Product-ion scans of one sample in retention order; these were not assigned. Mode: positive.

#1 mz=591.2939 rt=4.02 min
89.0583(30),133.0853(47),546.2740(48),557.3007(56),560.3093(985),560.8107(431),561.3100(139),568.2911(1000),568.7926(536),569.2955(175),569.7936(60)

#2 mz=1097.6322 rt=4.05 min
313.1459(62),582.3240(85),924.8434(49),1097.6346(1000)

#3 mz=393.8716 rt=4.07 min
89.0574(84),133.0847(67),174.0709(57),189.0431(62),196.0849(70),207.0524(45),218.0989(72),233.0681(75),240.1103(98),251.0773(65),262.1231(101),277.0931(90),284.1368(42),306.1497(35),321.1196(41),365.1460(33),379.1971(54),393.8714(1000)

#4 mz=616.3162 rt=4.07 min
568.2982(32),582.3223(1000),582.8252(613),583.3262(216),583.8259(31),590.3042(644),590.8059(244),591.3074(136),591.8126(40),592.2998(31),612.8279(48)

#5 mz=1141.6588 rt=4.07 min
133.0869(23),811.9717(14),1137.6910(20),1141.6570(1000)

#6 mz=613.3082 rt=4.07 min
89.0574(39),133.0824(62),144.0760(42),568.2968(54),568.7992(40),579.3161(42),579.8132(32),582.3217(953),582.8235(463),583.3248(159),583.8324(36),590.3054(1000),590.8067(551),591.3085(307),591.8056(54)

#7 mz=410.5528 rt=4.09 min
89.0582(54),133.0834(49),189.0409(35),233.0699(54),240.1100(74),251.0785(55),277.0941(81),284.1393(32),321.1219(56),365.1471(31),393.8710(50),394.2084(42),408.8812(1000)

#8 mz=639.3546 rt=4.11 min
345.1407(41),604.3345(1000),604.8384(536),605.3380(234),605.8420(56),612.8203(55),639.3561(869)

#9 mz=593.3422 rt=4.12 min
89.0585(122),133.0841(229),144.0756(122),166.0886(144),177.1113(119),188.1026(92),210.1151(45),221.1367(51),232.1283(36),343.1647(599),344.1700(289),345.1738(63),466.2346(94),467.2408(112),468.2482(259),469.2560(207),470.2605(60),591.3169(1000)

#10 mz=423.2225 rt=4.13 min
89.0587(51),133.0844(42),144.0753(25),177.1096(28),189.0415(15),196.0833(20),218.0977(43),233.0717(25),240.1100(21),251.0784(27),262.1235(17),277.0931(30),321.1214(20),408.8826(32),420.2324(38),420.7346(48),421.2375(19),423.2230(1000)

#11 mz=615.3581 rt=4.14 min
89.0593(539),131.0702(54),133.0857(1000),134.0894(67),144.0767(677),166.0900(718),175.0961(63),177.1124(585),178.1165(52),188.1034(507),210.1171(344),221.1383(204),232.1304(202),254.1430(144),265.1664(72),276.1577(70),283.1757(56),613.3421(52)

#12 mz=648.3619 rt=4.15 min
89.0590(12),133.0857(20),144.0771(12),166.0904(17),177.1119(11),188.1036(13),210.1168(10),232.1308(5),637.3759(7),637.8765(6),645.3579(34),645.8669(26),646.3809(13),648.3674(1000)

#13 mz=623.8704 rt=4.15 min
89.0590(159),102.0671(42),124.0804(54),133.0857(326),146.0937(35),155.0992(71),166.0902(38),177.1122(177),199.1266(36),221.1389(68),622.0347(1000)

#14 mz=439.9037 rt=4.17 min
89.0624(81),133.0911(112),144.0825(64),166.0965(32),177.1187(56),437.9182(1000),438.2530(733)

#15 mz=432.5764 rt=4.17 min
73.0301(95),80.0568(118),87.0471(95),89.0625(819),102.0714(184),124.0848(158),131.0752(97),133.0908(1000),134.0936(88),137.0679(149),144.0822(484),152.0660(88),166.0966(407),174.0801(107),177.1192(566),188.1107(163),210.1245(113),221.1477(223)

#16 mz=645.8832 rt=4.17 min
89.0627(569),124.0847(100),131.0748(81),133.0907(1000),144.0821(300),146.0984(115),155.1054(164),166.0966(329),177.1186(571),188.1108(267),199.1340(115),210.1250(174),221.1472(215),232.1396(124),254.1530(108),265.1751(82),637.4005(92),644.0372(125)

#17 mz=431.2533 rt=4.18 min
73.0309(266),80.0571(192),87.0465(90),89.0624(811),102.0714(285),111.0759(67),117.0949(61),124.0855(269),133.0907(1000),144.0819(151),146.0996(78),155.1062(70),166.0961(109),174.0785(53),177.1189(484),188.1091(77),196.0931(50),221.1482(98)

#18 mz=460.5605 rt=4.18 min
89.0647(201),120.0524(96),129.0562(108),133.0902(98),147.0444(98),177.1175(106),182.0638(90),233.0787(218),251.0907(314),277.1090(355),430.9042(131),437.9117(84),438.2512(154),439.9243(1000),440.2564(445),443.2425(87),445.2433(439),445.9216(91)

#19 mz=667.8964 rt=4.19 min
89.0649(519),117.0989(97),131.0781(61),133.0939(1000),134.0958(56),144.0855(372),166.1007(523),175.1075(66),177.1228(505),188.1147(563),210.1290(416),221.1520(214),232.1443(270),254.1577(252),265.1822(89),276.1739(138),659.4291(220),659.9326(194)

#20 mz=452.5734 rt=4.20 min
89.0647(761),117.0976(122),133.0934(1000),134.0979(103),144.0854(519),166.1010(384),177.1233(538),188.1142(151),196.0996(103),221.1528(246),262.1419(111),404.3184(105),437.9266(262),438.2616(171),450.3279(677)

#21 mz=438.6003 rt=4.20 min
73.0327(162),80.0585(155),87.0487(86),89.0647(887),90.0674(64),102.0732(348),124.0875(326),133.0938(1000),134.0983(78),144.0857(253),146.1032(134),155.1077(57),166.0993(88),177.1230(490),188.1149(73),221.1529(143),349.2059(68),393.2382(76)

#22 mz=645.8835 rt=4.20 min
80.0584(55),87.0488(112),89.0645(505),90.0687(34),102.0738(170),124.0882(202),131.0784(87),133.0939(1000),134.0973(71),146.1026(119),155.1085(308),168.1166(62),175.1073(61),177.1234(603),199.1380(126),221.1525(174),265.1817(61),644.0543(71)

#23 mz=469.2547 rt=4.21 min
89.0622(34),133.0903(51),144.0822(40),166.0959(40),177.1193(36),467.2703(1000)

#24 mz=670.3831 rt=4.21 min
87.0466(105),89.0626(482),102.0712(108),124.0851(158),131.0746(69),133.0908(1000),144.0827(70),146.0996(118),155.1048(220),166.0968(60),168.1132(61),175.1027(62),177.1191(638),199.1330(154),221.1475(255),243.1618(64),265.1755(67),667.3972(85)

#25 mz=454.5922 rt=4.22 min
73.0309(100),80.0567(142),87.0473(63),89.0625(767),102.0711(245),124.0854(309),131.0754(61),133.0909(1000),144.0822(321),146.0994(174),166.0962(170),177.1191(499),188.1108(79),221.1474(148),349.1974(73),393.2256(97),437.2532(117),452.9290(368)

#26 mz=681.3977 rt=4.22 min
87.0462(60),89.0627(538),117.0947(70),133.0908(1000),134.0946(81),144.0822(556),166.0964(717),175.1039(79),177.1190(584),178.1226(74),188.1106(580),210.1250(435),221.1474(257),232.1394(288),254.1527(175),265.1764(100),276.1669(85),678.3910(64)

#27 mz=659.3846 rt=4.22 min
89.0627(512),117.0954(73),131.0772(55),133.0907(1000),144.0818(616),166.0965(743),177.1193(521),178.1213(65),188.1104(410),199.1307(49),210.1248(346),221.1467(192),232.1394(216),254.1542(163),265.1754(100),283.1878(48),309.2057(66),657.3907(67)

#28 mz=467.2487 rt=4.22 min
89.0628(701),133.0906(826),137.0680(116),144.0824(823),166.0959(414),177.1187(600),188.1111(299),210.1242(123),221.1485(233),452.9307(182),453.2669(114),464.2811(1000),464.7828(639),465.2831(219)

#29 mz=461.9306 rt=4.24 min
73.0290(140),80.0549(190),87.0447(78),89.0607(712),102.0684(290),111.0733(54),124.0822(303),133.0877(1000),134.0915(65),144.0788(140),146.0958(95),155.1013(100),166.0923(118),177.1150(343),178.1176(51),188.1060(73),210.1202(44),221.1419(92)

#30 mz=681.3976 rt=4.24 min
87.0454(64),89.0606(474),117.0925(68),131.0711(66),133.0875(1000),134.0904(59),144.0793(496),166.0922(599),177.1154(552),188.1061(498),210.1208(281),221.1424(226),232.1334(292),254.1483(249),265.1705(69),276.1617(84),309.1961(95),677.8801(51)

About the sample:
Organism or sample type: Homo sapiens
MS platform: maXis
Preparation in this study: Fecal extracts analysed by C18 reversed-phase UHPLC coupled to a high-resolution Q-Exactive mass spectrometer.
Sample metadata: clinical group: Crohn's disease; material: feces
Dataset: IBD Severity Part 2 Human Samples
Tags: Human, IBD, Fecal, Serum
Repository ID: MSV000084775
